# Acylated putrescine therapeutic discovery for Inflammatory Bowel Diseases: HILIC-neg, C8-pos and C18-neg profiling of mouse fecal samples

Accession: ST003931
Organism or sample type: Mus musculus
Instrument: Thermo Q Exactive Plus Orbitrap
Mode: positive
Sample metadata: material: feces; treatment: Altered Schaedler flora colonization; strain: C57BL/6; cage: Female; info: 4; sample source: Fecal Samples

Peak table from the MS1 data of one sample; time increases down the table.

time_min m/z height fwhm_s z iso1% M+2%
4.07 256.227 9.4e5 3 1 16 -
4.07 406.293 3.2e5 11 - - -
4.07 284.295 1.6e6 6 1 20 -
4.07 702.407 6.6e5 3 1 42 -
4.07 294.240 4.7e5 3 1 19 -
4.08 453.369 1.5e6 3 1 30 -
4.08 249.185 1.5e6 5 1 18 -
4.08 444.368 5.4e5 3 - - -
4.08 332.279 3.6e5 6 1 23 -
4.08 450.358 3.5e5 5 - - -
4.09 259.190 1.4e6 5 1 16 -
4.09 228.268 9.9e5 7 1 17 -
4.09 376.306 6.7e5 6 1 24 -
4.09 420.332 5.7e5 6 1 24 -
4.09 275.201 4.4e5 4 1 22 -
4.09 424.342 3.6e5 3 - - -
4.09 302.144 6.6e5 5 - - -
4.09 315.194 3.6e5 5 - - -
4.09 464.358 3.4e5 3 1 32 -
4.10 293.211 1.3e6 5 1 23 -
4.10 373.767 1.3e6 4 1 10 -
4.10 382.280 1.2e6 4 2 51 -
4.11 448.319 1.4e6 3 2 48 -
4.11 470.332 1.3e6 3 2 55 -
4.11 426.306 1.2e6 3 2 45 -
4.11 492.345 1.2e6 3 2 54 -
4.11 514.359 9.2e5 4 2 54 -
4.11 393.261 8.5e5 9 1 23 -
4.11 404.293 7.5e5 3 2 48 -
4.11 374.268 5.8e5 4 - - -
4.11 321.149 3.9e5 5 - - -
4.11 244.227 3.1e5 5 - - -
4.11 310.201 1.2e6 5 1 21 -
4.11 386.326 5.7e5 8 1 27 -
4.11 353.268 5.5e5 10 1 25 -
4.11 298.347 5.0e5 3 1 21 -
4.11 790.552 3.9e5 3 1 49 -
4.11 343.131 3.5e5 5 - - -
4.11 318.328 3.3e5 9 - - -
4.12 352.321 7.1e5 9 - - -
4.12 536.372 5.3e5 3 2 64 -
4.12 395.780 3.9e5 4 2 42 -
4.12 414.321 8.4e5 4 1 24 -
4.12 302.269 4.4e5 13 1 20 -
4.12 271.190 3.3e5 10 - - -
4.13 280.263 4.0e5 5 1 19 -
4.13 324.251 6.5e5 4 1 21 -
4.13 269.247 3.7e5 7 - - -
4.13 344.256 3.6e5 3 1 17 -
4.13 495.308 3.6e5 8 1 36 -
4.13 222.183 3.3e5 4 - - -
4.14 273.185 6.7e5 5 1 21 -
4.15 285.242 7.8e5 6 1 19 -
4.16 440.304 3.6e5 4 2 48 -
4.16 368.316 9.9e5 9 1 22 -
4.17 272.295 1.4e6 9 1 18 -
4.17 390.298 8.2e5 7 1 26 -
4.18 384.311 3.9e5 12 - - -
4.18 320.256 1.3e6 7 - - -
4.18 551.866 3.6e5 4 2 48 -
4.19 285.206 1.5e6 7 1 17 -
4.20 298.274 1.4e6 7 1 19 -
4.20 367.332 5.3e5 3 1 25 -
4.20 321.259 3.2e5 5 - - -
4.20 564.394 5.0e5 3 - - -
4.20 267.195 4.0e5 9 1 19 -
4.20 402.787 1.3e6 5 2 46 -
4.21 804.568 1.6e6 5 - - -
4.21 301.248 4.1e5 3 - - -
4.21 459.357 3.6e5 5 1 29 -
4.21 565.393 6.6e5 4 2 51 -
4.21 306.204 5.9e5 3 1 18 -
4.21 573.879 3.3e5 3 2 64 -
4.22 499.354 1.5e6 4 2 48 -
4.22 477.340 1.4e6 4 2 57 -
4.22 543.379 9.5e5 4 2 69 -
4.22 241.216 3.3e5 11 - - -
4.22 521.366 1.3e6 4 2 57 -
4.22 433.314 9.7e5 4 2 47 -
4.22 805.571 8.3e5 5 1 28 -
4.23 340.282 1.9e6 3 1 21 -
4.23 946.528 1.6e6 4 1 53 19
4.23 455.327 1.3e6 5 2 59 -
4.23 247.227 4.8e5 10 - - -
4.23 326.269 3.7e5 5 1 29 -
4.23 510.286 4.6e5 4 1 31 -
4.23 291.253 4.6e5 10 - - -
4.23 351.253 3.6e5 4 - - -
4.24 275.222 1.3e6 3 1 17 -
4.24 422.326 7.9e5 5 1 31 -
4.24 329.211 3.6e5 5 - - -
4.24 273.206 6.0e5 6 1 17 -
4.25 253.216 5.8e5 6 1 21 -
4.25 485.290 5.1e5 3 1 31 -
4.26 502.316 7.0e5 3 1 34 -
4.26 282.279 1.3e6 3 1 23 -
4.27 469.325 3.7e5 5 2 54 -
4.27 367.245 3.5e5 5 1 19 -
4.28 335.165 9.3e5 6 1 18 -
4.28 366.300 6.5e5 9 - - -
4.28 355.340 5.6e5 9 1 12 -
4.28 388.282 3.2e5 7 1 28 -
4.29 342.336 9.1e5 7 1 21 -
4.29 357.147 5.9e5 6 - - -
4.29 580.887 4.1e5 5 2 60 -
4.30 310.310 3.1e5 9 - - -
4.30 346.271 1.6e6 3 1 29 -
4.30 437.374 1.5e6 3 1 30 -
4.31 467.384 4.5e5 3 - - -
4.31 493.307 4.1e5 3 1 35 -
4.31 230.248 3.2e5 4 - - -
4.31 459.356 6.1e5 4 - - -
4.32 324.289 1.6e6 8 1 21 -
4.32 371.326 1.5e6 6 1 21 -
4.32 393.308 4.9e5 6 - - -
4.32 403.232 4.9e5 5 1 23 -
4.32 594.915 4.2e5 5 2 39 -
4.32 356.288 3.8e5 6 - - -
4.32 390.321 1.0e6 6 1 23 -
4.32 396.280 1.0e6 6 - - -
4.32 374.363 4.8e5 3 1 28 -
4.33 355.284 1.6e6 7 - - -
4.33 373.295 7.4e5 6 1 26 -
4.33 594.413 6.5e5 4 1 25 -
4.33 431.808 6.3e5 5 2 48 -
4.33 304.248 1.7e6 5 1 18 -
4.33 319.224 1.5e6 7 1 18 -
4.33 550.388 1.5e6 4 2 51 -
4.33 287.221 1.1e6 5 - - -
4.33 483.308 4.8e5 5 1 30 -
4.33 425.215 3.1e5 5 - - -
4.34 528.374 1.7e6 4 2 54 -
4.34 284.331 1.7e6 3 1 21 -
4.34 572.400 1.1e6 4 2 59 -
4.34 462.335 1.0e6 5 2 48 -
4.34 237.221 1.0e6 5 1 19 -
4.34 334.271 5.2e5 5 1 21 -
4.34 374.344 4.5e5 3 1 27 -
4.34 270.243 3.9e5 4 - - -
4.34 594.309 3.4e5 3 1 38 -
4.34 309.203 3.3e5 6 - - -
4.34 404.337 3.2e5 7 - - -
4.34 484.348 1.6e6 4 2 58 -
4.34 862.610 7.0e5 5 1 50 18
4.34 312.290 5.1e5 5 1 23 -
4.34 602.900 4.9e5 4 2 58 -
4.34 368.259 4.3e5 17 - - -
4.34 616.425 4.0e5 3 2 43 -
4.35 506.361 1.7e6 4 2 54 -
4.35 386.326 5.1e5 7 1 25 -
4.36 437.349 1.0e6 4 1 28 -
4.37 624.913 4.7e5 5 1 32 -
4.37 372.347 1.4e6 13 1 26 -
4.37 328.267 6.1e5 18 - - -
4.38 394.329 1.4e6 7 1 24 -
4.38 501.355 9.5e5 8 1 35 -
4.38 308.219 6.2e5 6 - - -
4.38 490.290 3.1e5 3 1 25 -
4.38 270.315 1.7e6 3 1 24 -
4.39 417.296 3.4e5 4 1 19 -
4.40 363.337 1.4e6 3 1 21 -
4.40 342.300 5.6e5 4 1 23 -
4.40 529.458 3.9e5 4 1 39 -
4.40 338.245 9.0e5 5 1 22 -
4.40 497.324 4.5e5 9 1 32 -
4.40 498.345 3.9e5 5 2 48 -
4.40 299.222 4.2e5 9 - - -
4.40 550.320 3.9e5 6 1 36 -
4.41 535.354 1.3e6 5 1 35 -
4.41 599.572 3.3e5 2 1 54 -
4.41 609.908 4.1e5 5 2 73 -
4.41 451.389 3.8e5 3 1 33 -
4.42 514.374 5.0e5 8 - - -
4.42 346.278 3.2e5 10 1 26 -
4.42 256.300 1.1e6 3 1 18 -
4.42 240.232 7.2e5 5 1 24 -
4.42 389.112 3.5e5 6 1 34 -
4.42 297.082 3.4e5 7 - - -
4.44 518.324 3.7e5 5 1 47 -
4.44 453.298 7.8e5 4 1 34 -
4.44 245.226 5.0e5 6 1 23 -
4.44 357.300 4.0e5 4 1 22 -
4.44 311.258 3.5e5 10 1 21 -
4.45 392.313 9.0e5 13 1 24 -
4.45 346.331 6.1e5 7 1 29 -
4.45 370.331 6.7e5 13 1 30 -
4.45 631.921 6.1e5 5 1 36 -
4.45 298.274 4.3e5 7 1 23 -
4.45 328.284 4.0e5 10 - - -
4.46 601.421 1.0e6 5 2 62 -
4.46 623.434 5.9e5 5 1 40 -
4.47 402.358 1.7e6 3 1 26 4
4.47 579.408 1.3e6 5 2 62 -
4.47 632.422 3.8e5 5 - - -
4.47 623.936 3.7e5 5 2 63 -
4.47 448.342 3.3e5 5 1 33 -
4.48 513.370 1.7e6 9 2 49 -
4.48 535.382 1.6e6 5 2 59 -
4.48 469.343 1.5e6 6 2 56 -
4.48 299.258 1.4e6 8 1 22 -
